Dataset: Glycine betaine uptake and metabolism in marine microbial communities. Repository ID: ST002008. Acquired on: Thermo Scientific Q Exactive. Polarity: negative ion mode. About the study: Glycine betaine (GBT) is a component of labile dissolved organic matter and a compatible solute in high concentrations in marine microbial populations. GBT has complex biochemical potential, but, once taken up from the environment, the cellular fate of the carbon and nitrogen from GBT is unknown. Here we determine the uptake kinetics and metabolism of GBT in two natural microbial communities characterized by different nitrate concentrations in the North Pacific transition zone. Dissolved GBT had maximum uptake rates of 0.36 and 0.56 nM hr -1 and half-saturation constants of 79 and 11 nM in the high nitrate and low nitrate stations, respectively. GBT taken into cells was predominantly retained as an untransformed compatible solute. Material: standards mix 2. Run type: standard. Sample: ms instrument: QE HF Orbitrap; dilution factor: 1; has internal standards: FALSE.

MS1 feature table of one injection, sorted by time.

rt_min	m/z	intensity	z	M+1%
14.13	93.008	3.1e5	-	-
14.13	90.009	3.1e5	-	-
14.13	149.046	2.1e5	-	-
14.13	216.909	2.0e5	-	-
14.13	74.024	1.9e5	-	-
14.13	173.083	1.8e5	-	-
14.13	99.019	1.8e5	-	-
14.13	194.927	1.7e5	-	-
14.13	60.977	1.6e5	-	-
14.13	96.056	1.4e5	-	-
14.13	158.934	1.2e5	-	-
14.14	238.879	1.8e5	-	-
14.14	177.078	1.8e5	-	-
14.14	184.985	1.6e5	-	-
14.16	118.941	4.4e5	-	-
14.16	98.955	4.2e5	-	-
14.16	97.958	1.6e5	-	-
14.16	210.908	1.2e5	-	-
14.16	120.971	9.2e4	-	-
14.18	124.051	2.7e5	-	-
14.18	138.066	2.5e5	-	-
14.18	527.959	1.9e5	-	-
14.18	114.019	1.4e5	-	-
14.18	173.046	1.1e5	-	-
14.19	136.051	6.7e5	-	-
14.19	60.870	6.6e5	-	-
14.19	148.051	6.1e5	-	-
14.19	742.070	4.6e5	-	-
14.19	309.507	2.8e5	-	-
14.19	108.019	2.6e5	-	-
14.19	189.078	2.5e5	-	-
14.19	61.036	2.4e5	-	-
14.19	146.071	1.9e5	-	-
14.19	198.078	1.9e5	-	-
14.19	133.040	1.4e5	-	-
14.19	144.056	1.3e5	-	-
14.21	214.080	1.4e5	-	-
14.22	192.910	1.1e5	-	-
14.24	82.040	2.9e5	-	-
14.24	743.073	1.5e5	-	-
14.25	61.017	6.8e5	-	-
14.27	60.967	6.2e5	-	-
14.27	61.027	3.7e5	-	-
14.27	97.040	2.3e5	-	-
14.27	168.961	1.8e5	-	-
14.27	249.970	1.1e5	-	-
14.27	108.056	9.2e4	-	-
14.28	114.935	2.9e5	-	-
14.30	88.987	4.3e5	-	-
14.30	203.056	1.9e5	-	-
14.30	129.055	1.5e5	-	-
14.30	79.956	1.4e5	-	-
14.30	123.901	1.3e5	-	-
14.32	227.996	2.2e5	-	-
14.32	61.009	1.5e5	-	-
14.32	210.059	1.4e5	-	-
14.33	93.972	3.0e5	-	-
14.33	63.999	1.6e5	-	-
14.35	131.035	6.4e5	-	-
14.35	162.067	3.0e5	-	-
14.35	172.062	2.2e5	-	-
14.35	177.078	2.1e5	-	-
14.35	187.062	1.6e5	-	-
14.35	201.078	1.2e5	-	-
14.35	331.000	1.1e5	-	-
14.39	136.051	5.9e5	-	-
14.39	111.019	2.1e5	-	-
14.39	125.035	1.9e5	-	-
14.39	160.051	1.8e5	-	-
14.39	137.035	1.6e5	-	-
14.42	122.035	4.0e5	-	-
14.42	110.035	3.2e5	-	-
14.42	114.019	1.5e5	-	-
14.44	68.013	6.0e5	-	-
14.44	95.024	2.9e5	-	-
14.44	97.040	1.8e5	-	-
14.44	133.984	9.0e4	-	-
14.46	82.029	4.7e5	-	-
14.46	61.004	2.8e5	-	-
14.46	100.039	9.6e4	-	-
14.47	166.054	1.1e5	-	-
14.49	184.937	1.3e5	-	-
14.50	61.010	1.8e5	-	-
14.50	117.928	1.4e5	-	-
14.53	223.998	1.4e5	-	-
14.55	188.954	1.5e5	-	-
14.57	114.935	2.6e5	-	-
14.57	60.973	1.8e5	-	-
14.58	60.967	3.2e5	-	-
14.58	227.998	1.7e5	-	-
14.58	222.915	1.7e5	-	-
14.60	80.011	1.5e5	-	-
14.61	305.069	4.5e5	-	-
14.61	191.019	3.9e5	-	-
14.63	60.967	2.3e5	-	-
14.64	123.901	1.2e5	-	-
14.66	61.027	3.4e5	-	-
14.66	117.928	1.1e5	-	-
14.67	60.979	2.5e5	-	-
14.67	144.056	1.8e5	-	-
14.67	206.952	1.8e5	-	-
14.67	212.989	1.0e5	-	-
14.69	131.035	4.5e5	-	-
14.71	166.054	1.3e5	-	-
14.72	227.998	1.8e5	-	-
14.72	160.051	1.5e5	-	-
14.72	172.062	1.3e5	-	-
14.75	133.984	1.4e5	-	-
14.75	107.933	1.1e5	-	-
14.80	61.008	2.0e5	-	-
14.82	140.965	4.6e5	-	-
14.82	129.055	1.5e5	-	-
14.82	111.936	1.1e5	-	-
14.83	210.059	1.1e5	-	-
14.85	90.009	2.7e5	-	-
14.85	134.981	1.9e5	-	-
14.86	65.997	1.5e5	-	-
14.86	190.073	1.5e5	-	-
14.86	162.959	1.1e5	-	-
14.86	135.055	9.4e4	-	-
14.88	99.008	1.5e5	-	-
14.89	125.035	1.8e5	-	-
14.91	61.027	3.4e5	-	-
14.91	246.930	2.6e5	-	-
14.92	60.870	6.5e5	-	-
14.92	180.957	4.0e5	-	-
14.92	162.067	3.0e5	-	-
14.92	237.871	1.8e5	-	-
14.92	173.083	1.6e5	-	-
14.92	93.008	1.5e5	-	-
14.92	111.019	1.5e5	-	-
14.92	159.893	1.4e5	-	-
14.94	148.961	3.4e5	-	-
14.94	240.871	2.8e5	-	-
14.94	238.870	2.3e5	-	-
14.96	280.906	2.2e5	-	-
14.96	173.046	1.8e5	-	-
14.96	114.019	1.7e5	-	-
14.96	138.019	1.0e5	-	-
14.97	63.999	1.6e5	-	-
14.97	61.010	1.6e5	-	-
14.97	156.894	1.5e5	-	-
14.97	92.049	9.2e4	-	-
14.99	60.957	2.5e5	-	-
14.99	172.062	1.6e5	-	-
14.99	226.054	1.6e5	-	-
15.00	234.872	1.9e5	-	-
15.00	239.871	9.4e4	-	-
15.03	198.956	1.2e5	-	-
15.05	210.059	2.0e5	-	-
15.05	256.947	1.8e5	-	-
15.05	100.039	8.1e4	-	-
15.07	162.893	1.9e5	-	-
15.08	272.925	1.6e5	-	-
15.08	222.915	1.5e5	-	-
15.08	265.910	1.0e5	-	-
15.10	114.935	2.8e5	-	-
15.11	89.023	1.4e5	-	-
15.13	157.051	6.9e5	-	-
15.13	105.045	6.8e5	-	-
15.13	134.035	6.8e5	-	-
15.13	150.066	6.4e5	-	-
15.13	159.067	5.1e5	-	-
15.13	186.078	5.0e5	-	-
15.13	175.062	4.3e5	-	-
15.13	189.078	4.3e5	-	-
15.13	177.078	3.0e5	-	-
15.13	146.071	2.4e5	-	-
15.13	137.035	1.9e5	-	-
15.13	171.138	1.6e5	-	-
15.16	215.074	1.3e5	-	-
15.19	61.036	2.5e5	-	-
15.19	238.949	2.2e5	-	-
15.21	256.947	1.4e5	-	-
15.21	85.028	1.4e5	-	-
15.21	115.003	9.7e4	-	-
15.22	173.046	1.3e5	-	-
15.24	61.005	2.2e5	-	-
15.24	61.010	2.1e5	-	-
15.24	72.992	1.6e5	-	-
15.25	134.035	5.6e5	-	-
15.25	82.029	5.4e5	-	-
15.25	123.055	4.6e5	-	-
15.25	133.051	4.6e5	-	-
15.25	111.055	3.7e5	-	-
15.25	65.997	3.5e5	-	-
15.25	86.024	3.3e5	-	-
15.25	147.067	2.9e5	-	-
15.25	61.003	2.9e5	-	-
15.25	149.046	2.9e5	-	-
15.25	108.019	2.9e5	-	-
15.25	125.035	2.8e5	-	-
15.25	99.019	2.4e5	-	-
15.25	74.024	2.0e5	-	-
15.25	97.040	1.8e5	-	-
15.25	214.933	1.3e5	-	-
15.25	72.008	1.2e5	-	-
15.27	137.940	5.1e5	-	-
15.27	61.027	3.4e5	-	-
15.27	117.928	1.4e5	-	-
